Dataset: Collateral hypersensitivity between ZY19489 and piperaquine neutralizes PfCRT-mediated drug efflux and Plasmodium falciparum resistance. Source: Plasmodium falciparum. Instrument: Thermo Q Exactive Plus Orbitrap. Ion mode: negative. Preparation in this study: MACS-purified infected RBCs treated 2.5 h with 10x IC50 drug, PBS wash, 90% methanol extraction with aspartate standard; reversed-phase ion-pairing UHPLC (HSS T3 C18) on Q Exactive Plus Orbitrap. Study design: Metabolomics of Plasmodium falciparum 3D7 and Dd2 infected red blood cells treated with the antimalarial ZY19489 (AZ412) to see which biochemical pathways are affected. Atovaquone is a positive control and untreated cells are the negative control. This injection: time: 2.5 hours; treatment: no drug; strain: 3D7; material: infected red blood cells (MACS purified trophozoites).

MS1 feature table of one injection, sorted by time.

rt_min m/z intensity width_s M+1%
19.06 283.176 1.1e5 13 -
19.06 321.214 6.5e4 5 -
19.06 269.141 6.4e4 8 -
19.06 388.198 6.0e4 11 -
19.06 414.299 5.8e4 16 -
19.06 283.156 5.6e4 7 -
19.07 340.287 9.6e4 9 -
19.07 309.183 8.2e4 8 -
19.07 345.277 7.8e4 21 -
19.07 254.214 7.5e4 6 -
19.07 384.197 5.9e4 10 -
19.08 327.230 3.5e5 9 18
19.08 262.146 9.4e4 6 -
19.08 329.210 7.8e4 18 -
19.09 366.303 4.0e5 5 18
19.09 251.214 2.5e5 6 19
19.09 255.209 2.4e5 15 18
19.09 376.236 1.3e5 5 -
19.09 304.214 1.0e5 7 -
19.10 445.189 4.2e5 5 28
19.10 291.186 3.7e5 9 13
19.10 324.181 3.1e5 5 -
19.10 278.154 2.9e5 6 -
19.10 304.170 2.3e5 9 -
19.10 361.228 1.2e5 15 -
19.10 352.191 1.1e5 5 -
19.10 267.209 8.3e4 17 -
19.10 288.175 7.0e4 5 -
19.10 349.191 6.3e4 47 -
19.10 306.167 6.3e4 8 -
19.11 308.261 1.8e5 5 20
19.11 308.188 1.7e5 24 19
19.11 297.148 5.2e4 4 -
19.12 469.330 2.8e5 6 25
19.12 329.218 1.3e5 41 -
19.12 525.393 1.2e5 6 -
19.12 511.377 1.2e5 6 -
19.12 267.172 1.1e5 9 -
19.12 523.413 7.2e4 8 -
19.12 498.393 7.0e4 6 -
19.12 467.162 6.9e4 4 -
19.12 495.382 5.9e4 7 -
19.13 338.272 4.0e5 6 23
19.13 471.262 1.5e5 5 29
19.13 338.166 1.4e5 6 -
19.13 542.419 1.1e5 6 -
19.13 280.151 8.9e4 5 -
19.13 539.372 7.3e4 17 -
19.13 440.124 6.5e4 5 -
19.13 362.231 5.9e4 6 -
19.13 497.398 5.6e4 30 -
19.14 347.206 4.4e5 6 12
19.14 397.309 2.7e5 8 23
19.14 250.218 1.6e5 5 -
19.14 415.356 1.6e5 6 -
19.14 541.388 8.5e4 6 -
19.14 400.235 6.9e4 11 -
19.14 524.409 6.8e4 5 -
19.14 490.265 6.4e4 4 -
19.14 346.209 5.8e4 6 -
19.15 334.251 5.4e5 6 21
19.15 553.388 4.5e5 4 34
19.15 300.183 4.2e5 23 -
19.15 935.229 1.2e5 7 65
19.15 575.371 5.7e4 3 -
19.16 346.180 2.1e5 5 -
19.16 371.225 8.9e4 5 -
19.16 566.419 6.9e4 6 -
19.16 357.314 6.0e4 15 -
19.17 372.221 4.6e5 5 15
19.17 415.232 2.7e5 5 16
19.17 406.192 1.7e5 5 -
19.17 392.207 1.6e5 5 -
19.17 621.415 1.5e5 4 36
19.17 537.356 1.2e5 5 -
19.17 348.178 6.6e4 5 -
19.17 610.446 5.9e4 5 -
19.17 318.193 5.9e4 6 -
19.17 420.224 5.9e4 5 -
19.18 434.312 1.4e5 6 -
19.18 317.201 1.3e5 9 -
19.18 305.202 8.4e4 6 -
19.18 367.225 7.8e4 35 -
19.18 290.154 7.2e4 5 -
19.18 433.315 6.6e4 4 -
19.19 479.387 6.7e4 5 -
19.19 327.267 5.5e4 8 -
19.20 294.172 4.7e5 8 17
19.20 389.246 1.1e5 7 -
19.20 313.167 9.7e4 5 -
19.20 356.282 7.9e4 6 -
19.21 365.246 2.8e5 7 22
19.21 411.241 2.2e5 5 23
19.22 319.217 4.5e5 5 18
19.22 346.261 2.6e5 6 21
19.22 373.313 2.4e5 5 22
19.22 341.319 1.8e5 22 -
19.22 418.317 1.6e5 5 -
19.22 394.295 1.2e5 5 -
19.22 362.256 1.1e5 6 -
19.22 417.320 7.6e4 5 -
19.22 292.157 5.2e4 46 -
19.23 395.329 2.2e5 5 22
19.23 408.280 1.5e5 5 -
19.23 526.461 1.0e5 8 33
19.23 350.175 6.3e4 5 -
19.23 323.199 5.9e4 42 -
19.23 372.313 5.5e4 4 -
19.23 397.236 5.4e4 34 -
19.24 332.245 2.9e5 6 17
19.24 281.177 2.3e5 7 18
19.24 341.198 1.1e5 6 -
19.24 541.461 8.3e4 5 -
19.24 295.156 7.0e4 7 -
19.24 264.138 2.4e5 6 -
19.24 309.256 2.0e5 5 23
19.24 380.209 1.7e5 7 -
19.24 579.513 1.2e5 3 36
19.24 455.314 1.2e5 10 -
19.24 391.275 1.1e5 6 -
19.24 416.323 6.1e4 8 -
19.24 477.178 5.7e4 5 -
19.24 593.492 5.7e4 3 -
19.25 385.236 1.0e5 17 -
19.25 359.206 7.9e4 5 -
19.25 353.210 5.6e4 38 -
19.26 493.367 1.8e5 6 36
19.26 360.202 1.7e5 6 30
19.26 521.398 1.3e5 4 -
19.26 283.204 9.2e4 18 -
19.26 483.346 8.3e4 5 -
19.26 384.313 7.6e4 10 -
19.26 535.377 5.8e4 3 -
19.26 577.424 5.5e4 6 -
19.27 302.190 5.2e5 5 29
19.27 353.282 3.9e5 7 24
19.27 399.252 3.0e5 8 24
19.27 330.185 2.2e5 6 15
19.27 359.212 1.8e5 9 -
19.27 375.207 1.2e5 6 -
19.27 394.225 1.2e5 18 -
19.27 408.313 9.7e4 6 -
19.27 537.393 9.4e4 6 -
19.27 406.244 8.8e4 8 -
19.27 471.346 7.5e4 14 -
19.27 318.167 6.8e4 21 -
19.27 521.361 6.7e4 8 -
19.27 550.388 6.4e4 10 -
19.27 355.253 5.9e4 5 -
19.27 269.140 5.6e4 4 -
19.28 412.272 5.0e5 6 25
19.28 509.398 2.1e5 5 26
19.28 791.718 7.2e4 12 89
19.28 296.224 5.7e4 22 -
19.29 283.212 4.0e5 6 -
19.29 323.235 2.7e5 13 18
19.29 320.201 1.7e5 14 -
19.29 388.228 1.1e5 8 -
19.29 275.188 1.1e5 8 -
19.29 304.157 6.7e4 7 -
19.29 446.015 5.3e4 3 -
19.30 339.303 2.7e5 8 20
19.30 798.726 1.2e5 10 93
19.30 481.403 5.8e4 6 -
19.30 393.976 5.6e4 3 -
19.30 566.456 5.2e4 4 -
19.31 402.008 5.0e5 5 9
19.31 380.246 5.0e5 6 25
19.31 314.235 3.4e5 9 19
19.31 316.250 3.0e5 6 17
19.31 376.235 2.5e5 6 20
19.31 316.170 2.2e5 13 -
19.31 352.191 1.8e5 6 -
19.31 460.031 1.6e5 4 -
19.31 391.979 1.4e5 5 -
19.31 343.225 1.3e5 29 -
19.31 333.196 9.6e4 8 -
19.31 563.409 8.0e4 5 -
19.31 303.230 7.4e4 4 -
19.31 322.198 6.0e4 12 -
19.31 333.256 5.7e4 12 -
19.32 331.181 5.3e5 9 -
19.32 279.209 2.9e5 8 15
19.32 407.257 2.8e5 6 21
19.32 288.219 2.0e5 6 -
19.32 375.251 1.3e5 8 -
19.32 381.241 1.3e5 67 -
19.32 390.213 8.4e4 6 -
19.32 526.388 7.9e4 8 -
19.32 579.404 7.9e4 8 -
19.32 323.272 6.6e4 6 -
19.32 577.388 6.2e4 5 -
19.32 523.413 5.9e4 9 -
19.32 354.188 5.7e4 5 -
19.33 345.241 2.9e5 11 17
19.33 352.251 2.4e5 12 -
19.33 372.241 1.8e5 22 -
19.33 285.219 1.8e5 28 -
19.33 311.976 1.3e5 4 -
19.33 596.430 9.7e4 6 -
19.33 329.154 7.4e4 5 -
19.33 522.357 6.3e4 10 -
19.33 267.161 6.1e4 15 -
19.33 430.205 5.3e4 3 -
19.34 355.225 5.5e5 11 19
19.34 286.203 4.8e5 16 19
19.34 385.309 3.1e5 8 23
19.34 401.216 3.0e5 5 11
19.34 318.230 2.4e5 12 -
19.34 333.178 1.6e5 9 -
19.34 251.177 1.4e5 5 -
19.34 358.206 9.7e4 5 -
19.34 457.403 9.5e4 8 -
19.34 592.398 7.9e4 4 -
19.34 378.191 7.4e4 4 -
19.34 266.165 5.8e4 3 -
19.34 595.399 5.7e4 4 -
19.34 581.419 5.4e4 4 -
19.34 593.419 5.4e4 3 -
19.35 362.218 2.4e5 5 -
19.35 309.172 2.1e5 5 -
19.35 387.244 1.4e5 14 34
19.35 315.194 1.4e5 10 -
19.35 361.221 9.2e4 9 -
19.35 406.192 7.8e4 6 -
19.35 392.208 6.1e4 7 -
19.35 306.186 5.3e4 3 -
19.36 366.230 3.1e5 36 -
19.36 416.228 2.0e5 6 -
19.36 372.221 1.8e5 6 -
19.36 413.340 1.2e5 10 -
19.36 346.204 7.2e4 18 -
19.36 467.351 6.5e4 24 -
19.36 606.414 5.4e4 3 -
19.37 346.225 1.7e5 14 -
19.37 345.196 1.6e5 6 -
19.37 455.387 8.3e4 12 -
19.37 258.208 7.2e4 14 -
19.37 368.209 6.8e4 54 -
19.37 318.193 6.7e4 5 -
19.37 375.243 6.4e4 13 -
19.37 484.377 5.8e4 15 -
19.37 311.272 5.5e4 5 -
19.37 610.446 5.4e4 5 -
19.37 276.055 5.4e4 53 -
19.37 347.193 5.3e4 5 -
19.37 285.172 5.2e4 5 -
19.38 423.324 2.8e5 11 27
19.38 418.317 2.7e5 10 21
19.38 408.280 1.5e5 9 -
19.38 332.272 1.2e5 5 -
19.38 622.519 7.3e4 4 -
19.38 255.172 5.9e4 10 -
19.38 645.462 5.9e4 3 -
19.39 309.220 5.1e5 7 18
19.39 373.313 2.6e5 10 -
19.39 417.320 1.3e5 9 -
19.39 351.225 8.4e4 6 -
19.39 349.265 5.6e4 3 -
19.40 349.228 2.8e5 6 -
19.40 313.215 2.8e5 9 19
19.40 313.251 2.2e5 7 19
19.40 427.355 8.1e4 15 -
19.40 524.231 6.8e4 3 -
19.40 465.146 5.2e4 2 -
19.41 459.271 4.0e5 5 18
19.41 373.264 3.6e5 6 24
19.41 458.275 2.2e5 5 -
19.41 702.520 2.0e5 4 43
19.41 575.420 1.5e5 5 31
19.41 411.263 1.4e5 5 -
19.41 268.229 1.3e5 5 -
19.41 697.541 1.1e5 3 -
19.41 394.295 1.1e5 9 -
19.41 480.219 8.2e4 4 -
19.41 467.231 7.8e4 4 -
19.41 661.566 6.3e4 3 -
19.41 394.273 6.1e4 5 -
19.41 482.284 6.0e4 3 -
19.41 659.478 6.0e4 3 -
19.41 454.292 5.6e4 4 -
19.41 389.223 5.5e4 9 -
19.41 435.250 5.3e4 5 -
19.42 315.266 3.2e5 7 19
19.42 337.288 9.6e4 7 -
19.42 481.366 5.8e4 9 -
19.42 313.167 5.8e4 4 -
19.42 357.249 5.7e4 15 -
19.42 724.410 5.3e4 3 -
19.42 330.249 5.3e4 8 -
19.43 319.217 5.5e5 6 13
19.43 596.539 1.2e5 6 42
19.43 595.508 1.0e5 6 -
19.43 636.462 1.0e5 5 -
19.43 447.331 8.8e4 6 -
19.43 290.177 8.5e4 11 -
19.43 767.452 6.8e4 3 -
19.43 414.299 6.7e4 9 -
19.44 726.498 3.1e5 5 39
19.44 448.328 1.8e5 7 -
19.44 426.324 1.1e5 8 -
19.44 690.368 1.1e5 4 -
19.44 501.251 1.0e5 5 -
19.44 344.260 6.3e4 5 -
19.44 623.441 6.3e4 2 -
19.44 510.393 6.1e4 8 -
19.44 406.225 5.7e4 7 -
19.44 369.249 5.5e4 34 -
19.44 555.298 5.2e4 4 -
19.45 297.219 4.4e5 13 19
19.45 449.175 3.3e5 5 27
19.45 640.352 2.1e5 5 36
19.45 283.240 2.0e5 9 -
19.45 322.276 1.3e5 6 -
19.45 401.267 1.1e5 18 -
19.45 347.212 1.1e5 12 -
19.45 492.407 9.2e4 19 -
19.45 668.383 8.2e4 3 -
19.45 346.240 5.7e4 6 -
19.45 404.270 5.6e4 7 -
19.46 368.293 2.6e5 5 26
19.46 329.210 2.5e5 5 18
19.46 509.361 1.9e5 6 29
19.46 479.387 1.3e5 7 -
19.46 496.341 9.8e4 5 -
19.46 426.250 8.0e4 22 -
19.46 293.225 7.1e4 7 -
19.46 582.487 7.0e4 3 -
19.46 517.227 6.4e4 3 -
19.46 348.196 5.7e4 16 -
19.46 277.145 5.4e4 7 -
19.46 332.224 5.2e4 12 -
19.46 322.217 5.2e4 7 -
19.47 358.225 2.3e5 78 -
19.47 333.220 1.7e5 6 27
19.47 263.214 1.4e5 5 -
19.47 362.256 9.9e4 5 -
19.47 579.513 9.4e4 5 -
19.47 400.291 7.9e4 30 -
19.48 316.250 4.7e5 6 18
19.48 303.230 4.4e5 5 15
19.48 302.190 3.7e5 5 -
19.48 293.188 2.8e5 6 -
19.48 415.283 1.5e5 28 -
19.48 753.259 1.1e5 5 48
19.48 256.229 9.0e4 6 -
19.48 493.366 8.7e4 5 -
19.48 416.278 8.7e4 5 -
19.48 292.206 8.6e4 4 -
19.48 951.260 7.6e4 5 -
19.48 485.234 6.4e4 3 -
19.48 351.207 6.1e4 20 -
19.48 452.387 6.0e4 3 -
19.48 281.177 5.9e4 7 -
19.48 411.324 5.7e4 10 -
19.48 403.298 5.4e4 3 -
19.48 465.299 5.3e4 6 -
19.48 279.172 5.3e4 3 -
19.49 302.235 1.6e5 6 -
19.49 304.188 1.3e5 5 -
19.49 437.340 1.2e5 7 -
19.49 403.191 8.7e4 5 -
19.49 391.239 8.3e4 6 -
19.49 466.367 5.8e4 9 -
19.49 441.299 5.2e4 23 -
19.49 439.356 2.7e5 6 26
19.49 420.224 1.1e5 4 -
19.49 630.367 9.2e4 3 -
19.49 405.254 8.6e4 9 -
19.49 500.409 5.2e4 3 -
19.50 250.146 2.3e5 6 -
19.50 363.231 1.9e5 7 -
19.50 350.283 1.3e5 8 -
19.50 483.382 1.1e5 5 -
19.50 379.225 7.2e4 19 -
19.50 499.377 6.3e4 3 -
19.51 449.152 4.7e5 5 25
19.51 322.186 4.2e5 4 13
19.51 480.346 3.7e5 6 28
19.51 395.329 2.5e5 6 26
19.51 321.190 2.0e5 4 -
19.51 333.202 2.0e5 3 -
19.51 320.209 1.5e5 7 -
19.51 317.225 1.3e5 5 -
19.51 382.225 1.1e5 40 -
19.51 332.206 8.0e4 3 -
19.51 369.314 7.9e4 4 -
19.51 466.330 6.2e4 21 -
19.51 330.209 6.0e4 5 -
19.52 281.224 5.0e5 8 21
19.52 356.246 3.2e5 18 -
19.52 288.219 3.1e5 6 19
19.52 301.206 2.8e5 4 -
19.52 322.204 1.5e5 29 -
19.52 294.220 1.5e5 5 -
19.52 352.214 1.4e5 52 -
19.52 317.201 1.4e5 5 -
19.52 356.201 1.1e5 5 -
19.52 482.398 1.1e5 3 -
19.52 336.196 1.1e5 10 -
